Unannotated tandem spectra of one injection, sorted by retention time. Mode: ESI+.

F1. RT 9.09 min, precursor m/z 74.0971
56.050 14
57.034 3
57.071 3
74.097 100

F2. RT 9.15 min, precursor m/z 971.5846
203.143 9
219.174 36
301.177 22
369.203 31
371.219 6
413.230 8
443.241 8
459.235 8
473.248 6
635.356 5
677.390 14
694.368 10
703.416 8
733.427 11
734.434 13
869.516 5
895.528 5
897.511 22
915.524 7
923.565 8
938.586 100
971.584 81

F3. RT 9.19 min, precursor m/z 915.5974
175.111 2
188.083 11
203.107 25
259.169 100

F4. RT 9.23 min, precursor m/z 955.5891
83.050 1
163.111 1
165.052 1
203.106 1
203.143 3
219.174 18
259.170 1
301.177 8
357.203 3
369.203 12
371.219 2
427.244 4
443.240 6
473.251 3
631.399 2
677.401 12
703.414 4
733.429 1
899.521 1
955.588 100

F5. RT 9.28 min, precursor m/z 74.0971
56.050 19
57.034 2
57.071 3
74.097 100

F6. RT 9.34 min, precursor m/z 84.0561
56.050 56
57.054 100
84.056 61

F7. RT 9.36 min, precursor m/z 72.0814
53.039 1
54.035 1
55.019 3
55.055 35
56.050 1
57.058 12
72.081 100

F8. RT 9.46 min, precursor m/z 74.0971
56.050 30
57.034 2
57.071 3
69.822 2
74.097 100

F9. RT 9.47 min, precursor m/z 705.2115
73.047 40
91.058 100
114.074 31
167.055 16
223.064 12
225.043 28
226.043 17
227.041 13
285.006 15
286.008 15
287.007 19
299.059 17
300.061 18
301.059 17
355.069 17
356.070 26
357.068 29
358.068 19
360.028 12
430.089 11
431.086 11
432.087 14

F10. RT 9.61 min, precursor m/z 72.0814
53.039 1
54.035 3
55.019 3
55.055 29
56.050 3
57.058 12
69.456 4
70.066 1
72.081 100

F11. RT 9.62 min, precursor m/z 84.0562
56.050 52
57.054 100
67.030 2
70.929 2
84.056 50

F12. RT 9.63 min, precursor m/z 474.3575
55.055 2
57.071 9
69.070 24
71.086 4
118.065 3
130.065 3
158.096 16
160.112 50
172.112 4
206.118 16
222.112 14
250.106 13
270.220 4
288.232 64
316.227 17
362.232 100
474.355 85

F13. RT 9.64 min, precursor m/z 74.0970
56.050 44
57.034 3
57.070 2
74.097 100

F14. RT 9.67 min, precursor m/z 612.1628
73.047 22
91.058 42
114.073 14
167.056 3
223.063 36
225.043 88
227.022 13
266.999 16
268.979 9
281.050 13
283.030 19
285.009 25
297.082 25
299.061 100
322.075 4
355.069 53
371.100 8
373.081 6

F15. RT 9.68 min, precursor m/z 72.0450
53.039 3
54.035 7
55.019 9
55.055 100
56.050 8
57.058 36
70.066 2
72.045 61

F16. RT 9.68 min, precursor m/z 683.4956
59.050 7
70.943 7
95.086 4
133.065 3
188.143 2
189.127 3
216.138 10
217.122 3
218.153 3
234.149 4
244.133 4
262.143 6
280.152 3
302.210 2
308.149 39
335.219 17
364.212 8
391.282 7
407.240 21
519.286 4
519.365 100
683.497 78

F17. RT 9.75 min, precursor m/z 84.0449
56.050 57
57.054 100
67.030 2
67.055 2
84.045 71

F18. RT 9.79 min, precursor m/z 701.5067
57.071 1
161.117 1
301.116 2
302.170 2
319.127 2
320.111 1
320.183 5
347.194 6
375.189 14
376.173 9
376.246 2
431.253 6
432.236 2
459.319 24
460.302 3
477.261 2
487.316 3
488.298 1
552.848 1
589.385 5
643.181 1
701.509 100

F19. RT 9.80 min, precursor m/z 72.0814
53.039 1
54.035 2
55.019 3
55.055 29
56.050 2
57.058 10
70.066 1
72.081 100

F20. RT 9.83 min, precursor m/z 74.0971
56.050 54
57.034 3
57.071 2
74.097 100

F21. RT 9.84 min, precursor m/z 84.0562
56.050 54
57.054 100
67.030 2
67.055 2
84.056 51

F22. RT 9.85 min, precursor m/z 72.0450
53.039 3
54.035 5
55.019 10
55.055 100
56.050 7
57.058 34
72.045 63

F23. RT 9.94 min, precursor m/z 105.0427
55.019 23
64.019 100
85.063 4
105.045 70

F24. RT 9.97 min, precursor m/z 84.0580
56.050 52
57.054 100
67.030 3
84.056 59

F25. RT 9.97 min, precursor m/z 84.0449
56.050 55
57.054 100
67.030 3
67.055 3
84.045 70

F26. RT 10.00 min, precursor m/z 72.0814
53.039 1
54.035 1
55.019 3
55.055 27
56.050 2
57.058 10
70.066 1
72.081 100

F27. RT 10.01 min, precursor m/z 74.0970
56.050 72
57.034 4
57.071 3
74.097 100

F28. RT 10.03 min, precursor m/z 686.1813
70.973 4
73.047 35
91.058 62
114.074 23
167.055 8
223.063 40
225.043 100
227.022 20
266.998 16
268.978 14
281.051 11
283.030 25
285.009 36
297.082 13
299.061 81
342.995 3
355.025 2
355.070 71
359.028 9
371.102 26
373.079 6
429.088 16

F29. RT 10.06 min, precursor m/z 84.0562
56.050 54
57.054 100
67.030 3
67.055 3
84.056 56

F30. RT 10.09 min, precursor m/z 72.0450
53.039 4
54.035 6
55.019 13
55.055 100
56.050 9
57.058 41
70.066 4
72.045 55

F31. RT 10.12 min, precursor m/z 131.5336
59.061 2
60.045 2
69.070 4
72.081 5
86.097 100
88.004 2
91.030 3
114.091 2

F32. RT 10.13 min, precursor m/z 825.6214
85.029 3
95.086 4
107.049 7
117.070 4
131.086 5
159.081 5
200.143 5
214.158 8
215.143 6
242.154 25
243.137 8
244.169 5
260.164 13
261.148 4
270.148 14
288.159 19
306.169 12
316.153 9
334.164 54
352.175 100
464.301 9
477.318 4

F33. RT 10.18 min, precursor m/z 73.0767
56.050 64
73.077 100

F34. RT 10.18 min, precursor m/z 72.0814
53.039 1
54.035 1
55.019 4
55.055 27
56.050 2
57.058 10
70.066 1
72.081 100

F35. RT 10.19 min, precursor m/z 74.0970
56.050 57
57.034 4
57.071 2
74.097 100

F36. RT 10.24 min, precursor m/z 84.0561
56.050 55
57.054 100
67.030 4
67.055 4
84.056 68

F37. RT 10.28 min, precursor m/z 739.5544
57.071 3
71.086 2
105.070 3
161.060 3
161.133 3
174.127 3
188.143 7
189.127 7
216.138 14
234.148 9
244.132 8
262.142 8
280.153 8
290.137 6
308.113 4
308.149 100
311.124 7
326.159 10
391.282 14
463.301 14
575.428 44
739.562 23

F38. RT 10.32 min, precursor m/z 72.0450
53.039 3
54.035 3
55.019 15
55.055 100
56.050 7
57.058 41
70.066 4
72.045 43

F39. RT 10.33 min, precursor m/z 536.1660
73.047 26
91.058 40
114.073 16
149.045 17
167.055 38
190.072 4
223.063 4
225.043 9
239.095 8
266.998 15
281.050 14
283.030 20
299.061 100
322.077 5
344.976 21
359.029 6
367.992 4
415.036 15
503.108 9

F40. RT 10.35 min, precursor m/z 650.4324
57.071 44
71.913 3
91.055 5
110.055 3
110.126 2
175.111 3
251.046 6
325.111 3
327.077 100
383.140 68
439.202 91
495.265 73
551.328 73
607.391 67

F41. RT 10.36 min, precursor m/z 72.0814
53.039 1
54.035 1
55.019 4
55.055 27
56.050 2
57.058 11
70.065 1
72.081 100

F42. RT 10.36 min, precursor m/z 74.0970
56.050 56
57.034 3
57.071 2
69.454 4
74.097 100

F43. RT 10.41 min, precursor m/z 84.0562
56.050 55
57.054 100
67.030 6
67.055 4
84.056 80

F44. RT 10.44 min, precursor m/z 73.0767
56.050 63
73.077 100

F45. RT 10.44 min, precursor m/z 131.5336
72.081 11
86.097 100
128.893 4

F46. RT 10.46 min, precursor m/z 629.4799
57.071 24
69.896 3
72.900 3
147.117 5
170.036 7
174.031 5
226.099 7
230.093 3
250.063 56
306.126 50
316.000 3
352.230 3
357.678 3
362.187 46
418.249 80
418.303 5
474.313 87
482.848 4
491.266 3
530.375 54
586.438 100

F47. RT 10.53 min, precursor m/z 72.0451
53.039 3
54.035 4
55.019 18
55.055 100
56.050 7
57.058 36
70.066 5
72.045 47

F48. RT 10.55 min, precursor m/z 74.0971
56.050 50
57.034 3
57.071 3
74.097 100

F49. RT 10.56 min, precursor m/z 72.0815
53.039 1
54.035 1
55.019 4
55.055 29
56.050 2
57.058 10
70.066 1
72.081 100

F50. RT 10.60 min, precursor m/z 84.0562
56.050 53
57.054 100
67.030 7
67.055 6
84.056 78

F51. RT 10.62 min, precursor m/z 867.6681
71.086 3
105.070 3
133.065 6
159.080 7
179.070 6
187.075 4
242.154 23
243.138 15
244.169 16
270.149 20
272.164 11
288.159 25
290.174 9
298.143 14
316.154 22
334.165 9
344.148 8
362.160 65
380.170 100
436.233 36
492.295 3
519.365 3

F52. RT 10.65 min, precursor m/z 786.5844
59.050 4
66.068 2
74.941 1
282.768 2
361.807 2
394.150 2
432.200 9
450.211 14
488.260 4
506.277 2
544.325 8
562.334 30
674.460 14
739.655 2
786.583 100

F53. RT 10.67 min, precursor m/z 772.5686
57.071 3
64.016 3
151.073 4
207.136 6
215.244 3
221.080 4
223.094 3
231.856 4
279.155 6
285.097 5
335.218 43
391.282 60
407.240 3
414.150 3
519.366 20
701.353 3
772.567 100

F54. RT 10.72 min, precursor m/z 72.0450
53.039 2
54.035 3
55.019 21
55.055 100
56.050 7
57.058 41
70.066 4
72.045 46

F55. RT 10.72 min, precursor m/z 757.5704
59.050 4
104.103 3
148.153 2
171.014 2
306.204 4
319.126 13
320.110 5
358.236 14
376.246 16
387.259 3
403.256 10
404.239 3
431.251 40
432.234 23
497.914 3
515.383 23
522.040 3
600.669 3
645.441 3
745.532 3
757.568 100

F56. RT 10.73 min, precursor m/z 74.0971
56.050 45
57.034 2
57.071 2
74.097 100

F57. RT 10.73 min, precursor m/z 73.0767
56.050 67
58.061 1
70.886 4
73.077 100

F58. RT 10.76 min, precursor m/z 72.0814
53.039 1
55.019 6
55.055 29
56.050 2
57.058 12
70.066 1
72.081 100

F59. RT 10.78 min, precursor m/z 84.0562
56.050 61
57.054 100
67.030 6
67.055 6
84.056 94

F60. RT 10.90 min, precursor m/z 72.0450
53.039 5
54.035 3
55.019 22
55.055 100
56.050 7
57.058 45
70.066 5
72.045 44

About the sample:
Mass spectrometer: Q Exactive Plus
Sample: method: C18 reverse phase, positive mode, Q Exactive Plus; run type: pooled QC
Study: Universtiy of Oklahoma USA soils 2019
Tags: soil, citizen science
